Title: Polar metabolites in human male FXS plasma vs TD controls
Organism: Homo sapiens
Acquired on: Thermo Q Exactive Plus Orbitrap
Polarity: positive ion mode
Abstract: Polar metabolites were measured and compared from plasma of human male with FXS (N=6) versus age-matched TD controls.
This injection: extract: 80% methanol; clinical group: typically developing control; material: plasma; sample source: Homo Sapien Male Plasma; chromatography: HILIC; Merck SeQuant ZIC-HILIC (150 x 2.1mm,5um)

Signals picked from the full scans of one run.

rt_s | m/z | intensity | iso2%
9 | 126.055 | 1.6e6 | -
17 | 126.055 | 1.5e6 | -
45 | 88.076 | 4.5e6 | -
45 | 168.069 | 3.5e6 | -
45 | 125.071 | 2.5e6 | -
45 | 126.055 | 1.8e6 | -
45 | 90.092 | 1.1e6 | -
48 | 131.162 | 9.9e5 | -
54 | 130.159 | 1.3e7 | -
55 | 131.118 | 1.9e6 | -
55 | 126.055 | 1.7e6 | -
55 | 147.113 | 1.7e6 | -
64 | 131.118 | 1.9e6 | -
77 | 115.087 | 8.7e5 | -
85 | 114.066 | 7.2e5 | -
91 | 73.077 | 8.2e5 | -
93 | 125.071 | 2.4e6 | -
93 | 131.118 | 1.9e6 | -
93 | 115.087 | 8.8e5 | -
93 | 98.072 | 6.6e5 | -
94 | 126.055 | 1.7e6 | -
94 | 237.196 | 1.1e6 | -
94 | 95.061 | 8.5e5 | -
95 | 140.118 | 7.4e5 | -
97 | 115.087 | 8.5e5 | -
98 | 125.071 | 2.4e6 | -
98 | 113.107 | 2.3e6 | -
100 | 122.081 | 8.4e6 | -
100 | 88.076 | 4.7e6 | -
100 | 104.071 | 1.4e6 | -
104 | 74.097 | 2.1e6 | -
107 | 619.490 | 1.2e6 | -
108 | 279.231 | 5.2e6 | -
108 | 281.247 | 4.1e6 | -
108 | 579.498 | 1.6e6 | 11
108 | 627.534 | 1.4e6 | -
108 | 575.466 | 1.3e6 | -
108 | 559.472 | 1.2e6 | -
108 | 561.487 | 1.0e6 | -
108 | 475.296 | 9.5e5 | -
108 | 597.508 | 8.6e5 | 45
108 | 492.323 | 8.2e5 | -
108 | 904.589 | 7.9e5 | -
110 | 299.258 | 3.6e6 | -
110 | 577.482 | 3.1e6 | -
110 | 531.407 | 2.3e6 | -
110 | 595.492 | 2.3e6 | -
110 | 317.268 | 1.6e6 | -
110 | 263.236 | 1.5e6 | -
110 | 612.519 | 1.3e6 | -
110 | 614.535 | 9.3e5 | -
110 | 297.242 | 9.2e5 | -
110 | 663.452 | 6.8e5 | -
111 | 502.316 | 4.6e6 | 6
111 | 430.380 | 9.8e5 | -
113 | 806.568 | 1.4e7 | -
113 | 808.583 | 1.2e7 | -
113 | 485.289 | 5.2e6 | 8
113 | 834.599 | 2.7e6 | -
113 | 521.420 | 1.5e6 | -
113 | 836.613 | 1.4e6 | -
113 | 766.573 | 1.4e6 | -
113 | 832.583 | 1.0e6 | -
113 | 251.200 | 9.4e5 | -
113 | 742.573 | 9.1e5 | -
113 | 530.347 | 7.6e5 | -
113 | 792.588 | 7.5e5 | -
114 | 782.568 | 5.3e7 | -
114 | 784.583 | 3.6e7 | -
114 | 810.599 | 1.4e7 | -
114 | 780.552 | 6.4e6 | -
114 | 756.553 | 5.7e6 | -
114 | 86.952 | 2.7e6 | -
114 | 772.584 | 2.2e6 | 23
114 | 744.553 | 1.7e6 | -
114 | 87.176 | 1.6e6 | -
114 | 469.388 | 1.6e6 | -
114 | 87.063 | 1.3e6 | -
114 | 770.602 | 8.0e5 | -
114 | 768.552 | 7.9e5 | -
114 | 754.537 | 7.9e5 | -
114 | 87.287 | 7.7e5 | -
114 | 796.583 | 7.4e5 | -
114 | 86.950 | 7.4e5 | -
115 | 786.599 | 3.0e7 | 16
115 | 732.553 | 3.0e6 | -
115 | 794.604 | 2.0e6 | -
115 | 585.270 | 1.6e6 | 11
117 | 758.568 | 1.2e8 | 24
117 | 84.396 | 2.9e6 | -
117 | 393.285 | 2.9e6 | -
117 | 449.311 | 2.7e6 | 6
117 | 730.537 | 1.9e6 | -
117 | 768.588 | 1.9e6 | -
117 | 376.259 | 1.9e6 | -
117 | 87.399 | 1.4e6 | -
117 | 746.566 | 7.7e5 | -
118 | 84.285 | 6.3e6 | -
118 | 84.284 | 1.7e6 | -
118 | 91.055 | 1.1e6 | -
